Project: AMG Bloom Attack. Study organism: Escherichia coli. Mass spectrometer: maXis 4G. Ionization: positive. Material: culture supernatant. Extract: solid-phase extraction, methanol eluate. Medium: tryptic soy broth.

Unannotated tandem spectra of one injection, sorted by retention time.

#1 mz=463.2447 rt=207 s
```text
• 107.051 → 0.13,
• 120.082 → 0.39,
• 193.099 → 0.65,
• 194.098 → 0.10,
• 196.065 → 0.08,
• 219.091 → 0.07,
• 229.157 → 0.45,
• 245.128 → 0.09,
• 271.145 → 0.17,
• 286.177 → 0.10,
• 299.139 → 1.00,
• 300.139 → 0.16,
• 383.236 → 0.15,
• 399.200 → 0.14
```

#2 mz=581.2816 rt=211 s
```text
• 116.071 → 0.07,
• 215.140 → 0.06,
• 245.120 → 0.10,
• 268.039 → 0.05,
• 316.193 → 0.08,
• 320.146 → 0.06,
• 340.674 → 0.11,
• 361.656 → 0.06,
• 395.696 → 0.07,
• 399.173 → 0.05,
• 403.714 → 0.05,
• 531.746 → 0.21,
• 550.263 → 0.05,
• 581.283 → 1.00
```

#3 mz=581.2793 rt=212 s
```text
• 86.095 → 0.08,
• 156.082 → 0.05,
• 193.108 → 0.05,
• 198.092 → 0.05,
• 245.116 → 0.07,
• 257.005 → 0.06,
• 275.125 → 0.07,
• 284.126 → 0.06,
• 345.660 → 0.05,
• 346.677 → 0.06,
• 395.689 → 0.06,
• 531.732 → 0.10,
• 532.241 → 0.13,
• 581.279 → 1.00
```

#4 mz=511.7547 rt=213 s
```text
• 129.056 → 0.10,
• 143.002 → 0.07,
• 195.083 → 0.07,
• 219.016 → 0.07,
• 261.028 → 0.07,
• 279.035 → 0.09,
• 413.060 → 0.05,
• 425.098 → 0.05,
• 481.090 → 0.11,
• 491.243 → 0.11,
• 491.743 → 0.07,
• 500.245 → 1.00,
• 500.748 → 0.54,
• 501.245 → 0.14
```

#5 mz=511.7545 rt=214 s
```text
• 155.083 → 0.07,
• 217.131 → 0.09,
• 229.154 → 0.20,
• 245.126 → 0.24,
• 253.125 → 0.11,
• 271.054 → 0.11,
• 279.037 → 0.14,
• 311.060 → 0.07,
• 481.120 → 0.08,
• 491.220 → 0.09,
• 500.241 → 1.00,
• 500.747 → 0.76,
• 501.250 → 0.34,
• 502.244 → 0.13
```

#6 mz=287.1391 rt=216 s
```text
• 83.064 → 0.05,
• 110.072 → 0.13,
• 115.051 → 0.05,
• 153.000 → 0.04,
• 155.019 → 0.04,
• 161.016 → 0.04,
• 182.060 → 0.04,
• 199.089 → 0.11,
• 210.126 → 0.04,
• 228.086 → 0.04,
• 242.144 → 0.05,
• 245.089 → 0.13,
• 246.096 → 0.04,
• 287.142 → 1.00
```

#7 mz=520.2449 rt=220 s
```text
• 136.077 → 0.14,
• 222.165 → 0.06,
• 247.933 → 0.09,
• 249.162 → 0.12,
• 261.032 → 0.06,
• 276.107 → 0.07,
• 287.037 → 0.07,
• 455.146 → 0.07,
• 463.703 → 0.53,
• 464.195 → 0.13,
• 464.709 → 0.27,
• 517.228 → 0.06,
• 517.318 → 0.06,
• 520.242 → 1.00
```

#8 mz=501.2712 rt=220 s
```text
• 127.088 → 0.12,
• 136.076 → 1.00,
• 137.077 → 0.12,
• 154.927 → 0.11,
• 189.070 → 0.10,
• 229.155 → 0.28,
• 263.140 → 0.12,
• 286.176 → 0.18,
• 301.970 → 0.12,
• 315.168 → 0.11,
• 373.206 → 0.10,
• 383.244 → 0.53,
• 384.223 → 0.17,
• 399.191 → 0.11
```

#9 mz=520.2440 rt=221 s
```text
• 229.158 → 0.16,
• 231.002 → 0.10,
• 285.132 → 0.12,
• 300.017 → 0.10,
• 351.214 → 0.11,
• 361.983 → 0.12,
• 370.222 → 0.11,
• 383.231 → 0.10,
• 439.717 → 0.11,
• 449.008 → 0.10,
• 463.703 → 0.57,
• 464.199 → 0.24,
• 465.208 → 0.12,
• 520.244 → 1.00
```

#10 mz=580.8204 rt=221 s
```text
• 86.094 → 0.12,
• 120.082 → 0.07,
• 123.091 → 0.12,
• 179.155 → 0.12,
• 199.109 → 0.13,
• 207.154 → 0.25,
• 229.122 → 0.14,
• 230.117 → 0.07,
• 235.143 → 1.00,
• 236.140 → 0.09,
• 326.175 → 0.10,
• 342.183 → 0.11,
• 344.185 → 0.17,
• 555.321 → 0.09
```

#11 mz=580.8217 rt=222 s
```text
• 120.079 → 0.11,
• 179.152 → 0.15,
• 207.148 → 0.17,
• 227.107 → 0.09,
• 235.145 → 1.00,
• 236.148 → 0.17,
• 245.132 → 0.10,
• 324.173 → 0.08,
• 343.192 → 0.07,
• 344.184 → 0.30,
• 345.211 → 0.07,
• 455.264 → 0.07,
• 519.202 → 0.07,
• 577.355 → 0.09
```

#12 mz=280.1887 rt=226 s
```text
• 83.049 → 0.68,
• 137.084 → 0.75,
• 144.044 → 0.63,
• 149.015 → 0.75,
• 154.086 → 0.82,
• 167.112 → 0.90,
• 184.012 → 0.93,
• 194.109 → 0.68,
• 224.121 → 0.95,
• 233.141 → 1.00,
• 240.001 → 0.75,
• 271.110 → 0.75,
• 277.153 → 0.80,
• 278.121 → 0.68
```

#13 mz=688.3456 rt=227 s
```text
• 183.150 → 0.81,
• 184.152 → 0.26,
• 211.146 → 1.00,
• 212.168 → 0.16,
• 268.071 → 0.93,
• 269.074 → 0.20,
• 326.209 → 0.89,
• 327.225 → 0.23,
• 335.152 → 0.88,
• 336.154 → 0.33,
• 363.147 → 0.40,
• 364.156 → 0.24,
• 460.198 → 0.73,
• 461.182 → 0.16
```

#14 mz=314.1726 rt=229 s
```text
• 105.034 → 0.18,
• 129.071 → 0.17,
• 136.956 → 0.16,
• 149.017 → 0.23,
• 149.059 → 0.22,
• 158.080 → 0.16,
• 185.094 → 0.15,
• 215.080 → 0.15,
• 227.075 → 0.20,
• 243.090 → 0.32,
• 268.102 → 0.15,
• 271.089 → 0.62,
• 289.096 → 0.28,
• 314.170 → 1.00
```

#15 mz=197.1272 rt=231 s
```text
• 95.049 → 0.04,
• 100.069 → 0.05,
• 124.111 → 0.02,
• 137.087 → 0.04,
• 139.152 → 0.06,
• 141.137 → 0.06,
• 150.131 → 0.07,
• 154.075 → 0.09,
• 158.001 → 0.04,
• 166.050 → 0.07,
• 174.976 → 0.05,
• 190.989 → 0.04,
• 197.128 → 1.00
```

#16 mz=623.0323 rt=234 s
```text
• 212.915 → 0.26,
• 243.943 → 0.20,
• 246.923 → 0.48,
• 247.932 → 0.70,
• 248.918 → 0.22,
• 267.946 → 0.32,
• 269.933 → 0.20,
• 289.939 → 0.21,
• 393.968 → 0.52,
• 415.966 → 0.25,
• 477.987 → 0.40,
• 540.010 → 0.54,
• 558.021 → 0.28,
• 623.037 → 1.00
```

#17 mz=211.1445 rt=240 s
```text
• 86.095 → 0.04,
• 89.065 → 0.04,
• 98.059 → 0.10,
• 114.093 → 0.09,
• 115.053 → 0.04,
• 119.075 → 0.03,
• 122.074 → 0.03,
• 131.075 → 0.04,
• 149.007 → 0.05,
• 151.141 → 0.03,
• 169.068 → 0.03,
• 186.963 → 0.03,
• 205.035 → 0.03,
• 211.145 → 1.00
```

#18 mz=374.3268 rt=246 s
```text
• 105.042 → 0.03,
• 145.109 → 0.04,
• 188.077 → 0.03,
• 194.111 → 0.03,
• 212.979 → 0.04,
• 240.144 → 0.03,
• 244.157 → 0.03,
• 255.232 → 1.00,
• 256.234 → 0.35,
• 269.269 → 0.05,
• 329.142 → 0.04,
• 359.143 → 0.04,
• 367.709 → 0.06,
• 374.329 → 0.78
```

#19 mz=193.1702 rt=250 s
```text
• 103.017 → 0.12,
• 122.100 → 0.09,
• 123.090 → 0.13,
• 135.046 → 0.26,
• 138.067 → 0.18,
• 148.043 → 0.09,
• 149.014 → 0.10,
• 156.032 → 0.08,
• 161.063 → 0.13,
• 167.079 → 0.07,
• 175.980 → 0.08,
• 180.981 → 0.09,
• 181.111 → 0.12,
• 193.172 → 1.00
```

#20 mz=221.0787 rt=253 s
```text
• 83.086 → 0.06,
• 84.959 → 0.07,
• 116.004 → 0.08,
• 135.999 → 0.05,
• 145.060 → 0.07,
• 146.956 → 0.04,
• 184.992 → 0.06,
• 186.027 → 0.05,
• 193.026 → 0.07,
• 194.993 → 0.05,
• 195.033 → 0.05,
• 197.017 → 0.04,
• 201.105 → 0.04,
• 221.080 → 1.00
```

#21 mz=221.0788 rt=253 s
```text
• 130.068 → 0.07,
• 131.001 → 0.06,
• 149.011 → 0.05,
• 164.947 → 0.06,
• 170.013 → 0.05,
• 178.013 → 0.05,
• 184.990 → 0.08,
• 192.105 → 0.05,
• 193.112 → 0.05,
• 198.955 → 0.05,
• 199.083 → 0.07,
• 209.008 → 0.05,
• 214.957 → 0.08,
• 221.079 → 1.00
```

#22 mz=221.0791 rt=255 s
```text
• 85.100 → 0.12,
• 120.083 → 0.08,
• 143.077 → 0.09,
• 149.025 → 0.09,
• 156.036 → 0.11,
• 176.044 → 0.08,
• 179.104 → 0.09,
• 180.064 → 0.09,
• 196.958 → 0.13,
• 197.114 → 0.09,
• 207.091 → 0.12,
• 209.015 → 0.16,
• 217.077 → 0.19,
• 221.079 → 1.00
```

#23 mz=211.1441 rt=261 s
```text
• 86.098 → 0.09,
• 93.021 → 0.05,
• 95.084 → 0.03,
• 98.058 → 0.10,
• 121.033 → 0.03,
• 151.999 → 0.05,
• 166.121 → 0.03,
• 167.058 → 0.03,
• 168.140 → 0.04,
• 183.148 → 0.06,
• 193.047 → 0.04,
• 195.131 → 0.04,
• 201.001 → 0.04,
• 211.146 → 1.00
```

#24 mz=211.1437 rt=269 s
```text
• 85.100 → 0.06,
• 86.095 → 0.07,
• 98.064 → 0.08,
• 112.027 → 0.06,
• 151.005 → 0.06,
• 152.072 → 0.06,
• 154.072 → 0.15,
• 169.077 → 0.10,
• 185.043 → 0.05,
• 185.079 → 0.09,
• 188.962 → 0.05,
• 198.105 → 0.08,
• 209.128 → 0.05,
• 211.146 → 1.00
```

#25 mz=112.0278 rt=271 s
```text
• 79.018 → 0.16,
• 84.015 → 0.11,
• 88.001 → 0.19,
• 88.023 → 0.32,
• 89.003 → 0.10,
• 93.023 → 0.15,
• 97.009 → 1.00,
• 98.008 → 0.19,
• 99.023 → 0.21,
• 100.011 → 0.15,
• 106.016 → 0.21,
• 107.015 → 0.24,
• 109.017 → 0.12,
• 112.026 → 0.23
```

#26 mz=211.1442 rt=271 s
```text
• 86.095 → 0.08,
• 94.025 → 0.10,
• 112.029 → 0.10,
• 114.086 → 0.07,
• 116.004 → 0.08,
• 138.123 → 0.08,
• 140.047 → 0.08,
• 153.065 → 0.09,
• 154.044 → 0.08,
• 154.068 → 0.10,
• 183.149 → 0.08,
• 193.144 → 0.09,
• 197.921 → 0.09,
• 211.146 → 1.00
```

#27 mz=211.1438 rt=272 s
```text
• 86.095 → 0.10,
• 100.989 → 0.06,
• 125.986 → 0.05,
• 128.091 → 0.04,
• 138.126 → 0.07,
• 140.033 → 0.08,
• 154.068 → 0.16,
• 156.081 → 0.04,
• 169.011 → 0.03,
• 183.143 → 0.03,
• 185.067 → 0.06,
• 196.041 → 0.06,
• 211.146 → 1.00
```

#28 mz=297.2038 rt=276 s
```text
• 127.985 → 0.05,
• 130.106 → 0.05,
• 135.077 → 0.05,
• 135.118 → 0.05,
• 137.065 → 0.05,
• 141.043 → 0.08,
• 156.860 → 0.04,
• 160.040 → 0.05,
• 186.978 → 0.05,
• 195.988 → 0.05,
• 224.117 → 0.05,
• 231.099 → 0.05,
• 257.249 → 0.08,
• 297.204 → 1.00
```

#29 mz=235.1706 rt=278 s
```text
• 110.071 → 0.15,
• 147.079 → 0.13,
• 166.062 → 0.19,
• 171.966 → 0.16,
• 178.087 → 0.13,
• 179.107 → 0.23,
• 183.013 → 0.16,
• 197.070 → 0.14,
• 200.098 → 0.13,
• 202.104 → 0.15,
• 205.992 → 0.17,
• 212.113 → 0.13,
• 224.950 → 0.15,
• 235.170 → 1.00
```

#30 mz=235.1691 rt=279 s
```text
• 140.105 → 0.06,
• 149.985 → 0.06,
• 158.042 → 0.08,
• 166.063 → 0.08,
• 179.109 → 0.16,
• 187.108 → 0.07,
• 189.081 → 0.07,
• 193.020 → 0.10,
• 203.882 → 0.08,
• 212.011 → 0.07,
• 213.930 → 0.06,
• 218.099 → 0.10,
• 221.111 → 0.12,
• 235.171 → 1.00
```
